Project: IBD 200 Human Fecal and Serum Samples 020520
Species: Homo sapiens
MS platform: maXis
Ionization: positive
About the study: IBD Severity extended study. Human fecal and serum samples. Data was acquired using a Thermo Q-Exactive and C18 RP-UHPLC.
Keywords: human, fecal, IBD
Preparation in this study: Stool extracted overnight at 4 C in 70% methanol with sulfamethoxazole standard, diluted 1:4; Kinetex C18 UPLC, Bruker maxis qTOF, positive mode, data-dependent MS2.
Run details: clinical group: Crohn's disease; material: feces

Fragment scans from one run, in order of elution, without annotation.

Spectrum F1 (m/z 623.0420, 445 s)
strong (>30%): 623.033 540.007 477.987 558.016
medium (5-30%): 475.994 455.987 393.970 415.972 541.010 331.952 413.981 457.984 478.992 559.021

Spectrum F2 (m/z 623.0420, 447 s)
strong (>30%): 540.007 558.017 477.991
medium (5-30%): 393.970 475.995 455.986 415.973 413.977 541.010 559.025 331.949 351.964 274.931
weak (<5%): 290.931

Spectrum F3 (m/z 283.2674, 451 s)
strong (>30%): 93.069 95.085 81.069 69.070 83.085 121.100 107.084 79.054 135.117 97.101 97.063
medium (5-30%): 109.101 91.054 111.079

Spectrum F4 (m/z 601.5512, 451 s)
strong (>30%): 265.252 283.264 247.242
medium (5-30%): 153.127 284.264 266.257 163.146 135.116 248.244 167.141 199.168 139.111 125.099 97.101

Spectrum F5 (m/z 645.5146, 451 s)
strong (>30%): 345.238
medium (5-30%): 346.240 346.272
weak (<5%): 347.239 357.234 347.283 195.103 642.887 257.047 643.332 643.402 207.098 361.229 279.159

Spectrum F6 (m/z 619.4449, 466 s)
strong (>30%): 540.007 477.988
medium (5-30%): 558.015 393.971 619.442 415.975 475.990 413.981 455.983 541.015 331.953 287.951
weak (<5%): 353.958 125.990

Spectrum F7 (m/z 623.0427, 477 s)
strong (>30%): 623.035 540.006 558.017
medium (5-30%): 477.990 475.992 393.973 415.973 413.983 455.991 541.006 351.959 331.954 457.983
weak (<5%): 349.965

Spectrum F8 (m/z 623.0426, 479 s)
strong (>30%): 623.034 540.007 477.988
medium (5-30%): 558.018 475.996 455.988 415.973 393.969 541.009 351.958 413.981 457.981 331.952
weak (<5%): 353.956

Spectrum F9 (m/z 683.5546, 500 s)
strong (>30%): 353.265
medium (5-30%): 354.272 353.218 132.986 226.955
weak (<5%): 251.090 379.165 343.210 137.056 193.080 139.081 158.963 233.154

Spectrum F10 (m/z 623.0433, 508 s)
strong (>30%): 540.005 558.016 477.987
medium (5-30%): 393.972 475.991 455.988 413.977 541.004 351.960 415.975 331.953
weak (<5%): 353.954 457.981 559.035

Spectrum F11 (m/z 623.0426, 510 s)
strong (>30%): 540.005 558.017 477.988
medium (5-30%): 475.996 455.988 415.975 541.011 393.973 413.979 351.958 331.955 457.982 289.945 559.023

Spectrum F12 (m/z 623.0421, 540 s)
strong (>30%): 540.007 477.990 558.018
medium (5-30%): 455.987 475.994 393.969 413.976 415.968 541.007 351.959 395.965 478.978 289.946 331.950

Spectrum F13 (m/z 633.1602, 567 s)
strong (>30%): 158.962 123.042 226.952 237.107 351.174 267.115 631.414 103.013 367.177 377.200 218.918 487.318 90.976 197.079

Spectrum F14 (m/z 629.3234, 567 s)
strong (>30%): 158.962 123.040 197.077 223.057 235.129 397.176 355.068 137.055 627.452 353.191 196.102 295.151 351.180 125.060

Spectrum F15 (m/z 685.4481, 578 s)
strong (>30%): 685.438
medium (5-30%): 123.040 181.085 226.951 197.080 137.056 195.097 267.122 251.127 367.213 216.928
weak (<5%): 200.950 683.321 235.132

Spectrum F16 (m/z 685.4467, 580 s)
strong (>30%): 685.439
medium (5-30%): 195.100 123.040 253.102 226.952 216.923 158.963 311.142 237.109 197.075 251.126 83.060 181.080 283.116

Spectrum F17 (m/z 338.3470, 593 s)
strong (>30%): 83.085 69.070 97.101 95.085 107.085 81.070 97.064 121.100 100.075 93.069 135.116 109.100 114.091 111.080

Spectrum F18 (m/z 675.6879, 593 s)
strong (>30%): 338.341 339.343
medium (5-30%): 321.314 303.304 149.132 114.092 123.116 198.183
weak (<5%): 97.100 200.951 121.101 135.117 340.348 123.042

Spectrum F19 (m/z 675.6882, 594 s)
strong (>30%): 338.341 321.314 339.346
medium (5-30%): 303.304 111.116 128.106 322.320 304.309 97.101 212.202 114.089 111.080 83.085 198.184

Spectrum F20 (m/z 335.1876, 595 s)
strong (>30%): 83.085 95.085 69.070 135.116 97.065 107.084 97.101 93.070 81.070 114.090 111.079 79.054 100.075 121.101

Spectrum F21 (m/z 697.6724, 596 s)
strong (>30%): 360.324 361.324
medium (5-30%): 226.953 251.123 267.122 200.952 209.080 337.167 137.056 221.116 365.166 123.041
weak (<5%): 158.965 249.146

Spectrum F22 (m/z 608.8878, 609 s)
strong (>30%): 200.952 336.925
medium (5-30%): 607.299 226.950 404.913 123.041 607.374 193.083 253.103 216.922 267.121 209.078 251.123 181.083

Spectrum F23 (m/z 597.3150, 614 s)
strong (>30%): 226.950 123.041 200.952 158.963 90.976 597.312 237.108 253.104 137.056 595.306 193.083
medium (5-30%): 181.082 195.098 197.078

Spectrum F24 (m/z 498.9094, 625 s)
strong (>30%): 226.952 158.963
medium (5-30%): 90.976 497.262 123.041 497.233 237.110 137.058 369.185 138.064 252.873 181.083 251.125 193.086

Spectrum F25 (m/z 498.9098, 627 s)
strong (>30%): 226.951 158.964
medium (5-30%): 497.233 123.043 90.977 497.268 369.193 251.124 237.109 181.084 193.087 137.056 311.155 197.079

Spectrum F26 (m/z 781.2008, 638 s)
strong (>30%): 226.952 237.108 123.040 420.882 200.950 295.150 253.103 410.859
medium (5-30%): 204.987 351.143 158.962 216.920 307.147 521.280

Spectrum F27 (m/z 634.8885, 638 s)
strong (>30%): 226.952
medium (5-30%): 430.916 571.513 362.924 498.818 633.366 200.949 632.530 633.324 631.375 279.131 631.503 474.433 216.927

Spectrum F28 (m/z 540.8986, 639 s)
strong (>30%): 200.952
medium (5-30%): 539.283 123.039 237.105 538.270 336.923 226.949 218.918 271.120 251.129 539.240 351.177 193.080 293.135

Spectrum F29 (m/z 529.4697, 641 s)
strong (>30%): 226.948 200.951 527.444 123.043 158.964 90.976 179.068
medium (5-30%): 325.159 267.120 253.106 151.073 209.079 219.141 297.128

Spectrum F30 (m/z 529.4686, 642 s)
strong (>30%): 158.963 90.976 123.041 527.440 191.027 209.073
medium (5-30%): 137.054 253.104 226.950 208.895 293.139 223.094 324.150 149.055

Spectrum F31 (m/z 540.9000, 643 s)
strong (>30%): 200.952 336.927
medium (5-30%): 539.284 237.110 197.076 539.242 137.055 226.948 538.269 409.219 404.917 538.303 233.116 238.115

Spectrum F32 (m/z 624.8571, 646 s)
strong (>30%): 622.031
medium (5-30%): 623.031 540.010 558.010 477.985 226.952 200.951
weak (<5%): 216.924 158.962 455.984 90.977 475.995 541.013 393.964

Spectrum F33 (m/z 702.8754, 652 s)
strong (>30%): 226.950
medium (5-30%): 158.965 200.954 699.584 700.597 699.628 362.923 181.087 336.925 347.145 216.923 193.129 123.040 195.104

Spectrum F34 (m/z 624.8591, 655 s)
strong (>30%): 622.030
medium (5-30%): 623.031 540.005 226.950 216.921 558.020
weak (<5%): 123.041 200.954 158.965 475.994 477.987 181.083 177.089 195.098

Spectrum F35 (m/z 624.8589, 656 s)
strong (>30%): 622.029
medium (5-30%): 623.032 540.007 226.952 216.921
weak (<5%): 475.996 558.014 477.988 393.969 621.957 455.988 541.011 158.963 218.920

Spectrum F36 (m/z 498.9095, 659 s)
strong (>30%): 226.951 158.964
medium (5-30%): 123.041 497.266 137.056 90.977 193.086 181.083 295.150 367.176 164.078 253.108
weak (<5%): 227.954 195.095

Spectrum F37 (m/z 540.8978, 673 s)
strong (>30%): 200.952
medium (5-30%): 336.924 539.283 181.081 253.106 193.083 311.298 237.110 226.948 158.963 277.139 323.141 311.142 265.106

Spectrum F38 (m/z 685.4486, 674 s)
strong (>30%): 226.950 216.922 123.040
medium (5-30%): 181.084 195.100 218.923 237.117 83.062 209.082 90.980 295.153 275.050 311.145 683.394

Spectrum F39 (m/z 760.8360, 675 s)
strong (>30%): 226.951 216.922 420.885
medium (5-30%): 362.924 352.897 197.077 90.978 218.918 80.949 179.105 311.146 354.901 200.950 422.878

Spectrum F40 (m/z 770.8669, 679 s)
strong (>30%): 226.951
medium (5-30%): 362.925 216.921 158.962 200.954 363.935 430.912 294.943 177.090 227.952 193.086 150.025 298.974 373.282

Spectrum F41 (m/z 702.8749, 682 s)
strong (>30%): 226.951 362.927 430.914
medium (5-30%): 498.900 701.333 700.367 200.950 700.584 671.390 294.935 158.960 235.137 699.399 216.918

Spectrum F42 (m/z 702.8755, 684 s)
strong (>30%): 226.950
medium (5-30%): 362.929 158.963 430.914 123.041 671.383 195.094 699.637 216.923 311.145 200.953 90.976
weak (<5%): 363.930 261.145

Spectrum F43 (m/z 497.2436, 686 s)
strong (>30%): 158.963 90.975 226.951
medium (5-30%): 123.041 495.251 253.141 267.118 209.079 251.126 137.055 121.061 161.019 309.165 295.147

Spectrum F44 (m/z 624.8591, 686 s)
strong (>30%): 622.030
medium (5-30%): 623.032 226.951 540.004 216.922 90.976 558.021
weak (<5%): 393.970 158.963 477.990 475.997 218.919 309.167 123.039

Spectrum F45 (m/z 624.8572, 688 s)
strong (>30%): 622.028
medium (5-30%): 623.034 540.001 226.951 216.923
weak (<5%): 558.019 200.950 158.963 477.987 475.991 123.040 90.975 218.918 121.063

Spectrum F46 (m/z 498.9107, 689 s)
strong (>30%): 226.952 158.963
medium (5-30%): 90.976 197.078 237.109 497.237 367.170 227.956 193.083 195.062
weak (<5%): 211.091 294.940 362.929 181.083

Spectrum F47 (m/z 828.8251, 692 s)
strong (>30%): 226.950 420.882
medium (5-30%): 216.925 352.898 362.925 200.950 158.963 422.881 123.041 556.860 488.864 295.155 223.094 284.909

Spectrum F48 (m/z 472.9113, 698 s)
strong (>30%): 200.952
medium (5-30%): 471.231 336.930 123.041 283.113 64.976 179.106 211.094 270.985 159.039 471.336 209.080 295.149 158.963

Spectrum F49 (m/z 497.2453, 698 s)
strong (>30%): 158.963 90.976 226.951
medium (5-30%): 123.042 223.094 237.111 179.067 251.123 195.101 235.132 219.097 363.174 197.083 137.057

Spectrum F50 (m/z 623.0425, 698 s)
strong (>30%): 540.003 226.949 216.922 558.019 477.994 158.963
medium (5-30%): 200.951 90.976 393.973 331.951 457.987 456.000 123.040 237.112

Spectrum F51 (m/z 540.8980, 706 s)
strong (>30%): 200.950
medium (5-30%): 336.925 539.280 226.951 123.040 158.965 207.099 267.125 223.097 237.107 339.143 251.126 353.199
weak (<5%): 295.158

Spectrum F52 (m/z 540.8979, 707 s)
strong (>30%): 200.951
medium (5-30%): 256.262 226.948 237.111 311.293 163.074 284.291 223.096 181.080 64.977 295.152 351.177 267.121 90.976

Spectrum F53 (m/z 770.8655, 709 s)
strong (>30%): 226.950
medium (5-30%): 362.926 430.905 158.964 123.041 498.894 216.924 294.940 200.947
weak (<5%): 472.904 221.115 227.952 230.986 323.147

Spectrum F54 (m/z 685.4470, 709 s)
strong (>30%): 685.438 226.950 216.923
medium (5-30%): 200.951 123.041 158.965 683.645 253.106 223.096 295.153 336.925 237.114 195.104 267.120

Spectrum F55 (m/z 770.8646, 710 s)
strong (>30%): 226.951 362.925
medium (5-30%): 430.911 158.964 90.976 294.937 123.041 307.149 200.953 298.967 351.178 767.433 767.730 425.218

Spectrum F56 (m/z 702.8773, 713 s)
strong (>30%): 226.951
medium (5-30%): 362.924 158.963 200.951 237.106 293.135 123.039 430.910
weak (<5%): 137.059 177.088 90.974 235.140 294.940 323.149

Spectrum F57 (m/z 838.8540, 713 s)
strong (>30%): 226.952 362.925 430.916
medium (5-30%): 498.902 363.929 200.952 197.075 336.929 566.893 296.992 404.906 295.151 323.144 431.912

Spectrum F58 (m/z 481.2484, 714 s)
strong (>30%): 123.041 237.110 481.252 90.976 479.253 216.923 181.083 179.067 121.061
medium (5-30%): 158.964 137.056 80.947 193.083 235.129

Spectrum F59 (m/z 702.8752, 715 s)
strong (>30%): 226.951
medium (5-30%): 362.925 158.963 200.950 430.913 699.585 90.976 235.132 227.952 294.933 193.084
weak (<5%): 699.637 327.141 123.039

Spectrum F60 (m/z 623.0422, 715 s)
strong (>30%): 226.951 216.921
medium (5-30%): 200.950 621.353 352.902 158.964 123.040 293.136 362.922 621.398 90.977 218.925 422.875 309.129

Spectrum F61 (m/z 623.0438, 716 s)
strong (>30%): 226.952 216.920
medium (5-30%): 352.896 621.361 621.305 294.939 354.893 621.404 123.043 158.962 200.954 540.006 370.064 420.892

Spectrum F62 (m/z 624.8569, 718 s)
strong (>30%): 622.029
medium (5-30%): 623.033 226.951 540.006 216.920 158.964 558.011 200.953 541.011
weak (<5%): 477.985 237.109 455.991 475.989 123.037

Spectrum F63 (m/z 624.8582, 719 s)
strong (>30%): 622.029
medium (5-30%): 623.033 226.950 540.004 158.962 216.921
weak (<5%): 558.014 90.975 352.898 477.987 413.979 200.950 393.975 237.112

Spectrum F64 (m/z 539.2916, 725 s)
strong (>30%): 200.952
medium (5-30%): 284.295 64.978 90.976 256.265 237.115 293.135 123.040 226.949 251.123 295.154 158.966 311.293 537.263

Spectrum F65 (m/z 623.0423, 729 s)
strong (>30%): 226.951 540.004 477.988 158.964 90.976 558.018
medium (5-30%): 216.923 123.040 352.897 237.109 263.123 200.953 221.118 413.970

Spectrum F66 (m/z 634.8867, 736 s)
strong (>30%): 226.952 158.963
medium (5-30%): 90.976 200.952 209.078 277.143 137.054 163.072 237.116 362.926 197.079
weak (<5%): 181.086 294.943 253.108

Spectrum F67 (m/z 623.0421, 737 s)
strong (>30%): 540.011 226.952 216.921 90.977
medium (5-30%): 477.992 558.022 158.963 415.968 200.954 457.985 393.965 351.973 311.150 295.147

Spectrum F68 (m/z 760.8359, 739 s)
strong (>30%): 226.951
medium (5-30%): 216.922 352.898 362.928 420.883 90.977 354.896 423.227 757.635 175.031 430.920 179.106 158.965 218.920

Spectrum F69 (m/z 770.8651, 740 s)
strong (>30%): 226.951
medium (5-30%): 362.922 430.914 158.964 90.976 195.101 123.044 179.069 767.730
weak (<5%): 293.139 233.111 333.137 253.110 441.250

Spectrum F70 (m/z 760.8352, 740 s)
strong (>30%): 226.951 352.895 216.923
medium (5-30%): 420.885 362.924 123.040 200.952 422.881 237.111 336.923 354.898 430.909 253.108 757.692

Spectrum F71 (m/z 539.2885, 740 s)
strong (>30%): 200.951
medium (5-30%): 123.043 237.110 277.142 235.133 193.084 158.962 132.985 181.082 283.109 537.259 121.065 223.095 275.088

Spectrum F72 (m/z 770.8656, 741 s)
strong (>30%): 226.951
medium (5-30%): 362.925 158.963 430.914 200.952 294.938 90.973 123.041 237.105 227.961 181.082 295.150 566.886 767.724

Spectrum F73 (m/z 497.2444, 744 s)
strong (>30%): 158.963 90.976 226.951
medium (5-30%): 223.092 179.064 221.111 123.041 237.109 253.109 181.084 161.019 318.801 137.056 495.294

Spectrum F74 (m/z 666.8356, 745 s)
strong (>30%): 226.950
medium (5-30%): 362.922 200.950 430.909 123.043 209.077 195.098 235.129 237.109 294.936 293.128 216.922 336.929 298.974

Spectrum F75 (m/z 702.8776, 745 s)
strong (>30%): 226.951
medium (5-30%): 362.923 430.909 158.963 227.955
weak (<5%): 699.621 235.128 123.040 90.976 218.923 294.941 224.100 132.989 211.096

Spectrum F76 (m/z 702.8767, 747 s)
strong (>30%): 226.950
medium (5-30%): 158.964 362.927 90.977 430.910 699.618 200.951
weak (<5%): 123.041 700.642 227.955 195.098 216.924 381.157 271.109

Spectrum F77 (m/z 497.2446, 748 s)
strong (>30%): 158.963 226.952 90.975
medium (5-30%): 123.039 209.081 181.082 207.097 309.158 251.090 253.146 237.112 349.207 193.086 318.791

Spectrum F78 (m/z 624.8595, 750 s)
strong (>30%): 622.031
medium (5-30%): 623.033 226.951 540.003 216.923 200.953 477.989
weak (<5%): 90.976 393.975 475.990 218.922 197.077 158.964 413.977

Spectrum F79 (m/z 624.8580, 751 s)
strong (>30%): 622.029
medium (5-30%): 226.950 623.031 540.009 200.951 216.923
weak (<5%): 90.976 158.963 123.043 477.987 218.921 455.981 179.064 415.968

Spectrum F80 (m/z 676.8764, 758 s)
strong (>30%): 200.951 336.925
medium (5-30%): 404.916 123.040 226.949 158.963 201.954 237.110 216.922 181.087 309.163 251.087 90.977 210.990

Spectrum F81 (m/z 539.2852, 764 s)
strong (>30%): 200.952
medium (5-30%): 123.040 537.252 90.976 311.295 195.099 64.980 137.055 539.277 281.139 226.950 293.134 158.964 251.120

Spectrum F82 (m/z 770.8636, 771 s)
strong (>30%): 226.951 362.927 430.911
medium (5-30%): 216.922 200.950 158.962 294.938 498.900 90.977 137.055 767.642 123.039 336.927 295.141

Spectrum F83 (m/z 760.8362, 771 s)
strong (>30%): 226.951 216.923
medium (5-30%): 420.889 352.894 362.926 158.965 336.927 218.917 223.092 284.915 181.083 200.951 253.139 117.997

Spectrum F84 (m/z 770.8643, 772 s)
strong (>30%): 226.951
medium (5-30%): 362.928 430.911 158.966 200.952
weak (<5%): 294.937 90.975 298.972 123.042 209.078 767.702 227.953 147.001 243.943

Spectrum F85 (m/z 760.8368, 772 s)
strong (>30%): 226.950 352.899
medium (5-30%): 216.919 218.916 362.930 158.963 420.883 422.887 181.082 294.937 123.042 195.099 430.919 90.977

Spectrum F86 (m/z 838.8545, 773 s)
strong (>30%): 226.951 430.911 362.926
medium (5-30%): 498.898 294.940 158.962 336.932 90.977 310.927 566.883 200.952 363.929 218.918 243.940

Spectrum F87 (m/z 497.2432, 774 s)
strong (>30%): 158.963 90.976 226.952
medium (5-30%): 223.093 179.069 123.043 181.085 293.130 137.057 237.108 221.117 193.081 253.101 121.060

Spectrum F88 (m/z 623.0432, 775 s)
strong (>30%): 226.952 540.003 216.922 477.990 158.964 200.953
medium (5-30%): 123.041 558.019 90.975 227.952 331.967 475.995 393.967 413.975

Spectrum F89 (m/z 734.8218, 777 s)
strong (>30%): 226.951
medium (5-30%): 158.962 200.950 336.926 123.043 294.936 216.925 394.878 498.898 293.142 269.042 393.193 362.919 311.145

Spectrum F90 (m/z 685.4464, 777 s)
strong (>30%): 685.436
medium (5-30%): 226.951 216.922 158.962 181.082 683.627
weak (<5%): 209.078 90.976 200.952 362.927 123.043 195.098 197.078 627.565

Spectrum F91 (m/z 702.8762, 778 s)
strong (>30%): 226.951
medium (5-30%): 158.963 362.929 430.918 294.937 227.952 123.041 90.976 216.919
weak (<5%): 699.627 239.130 404.911 200.952 181.081
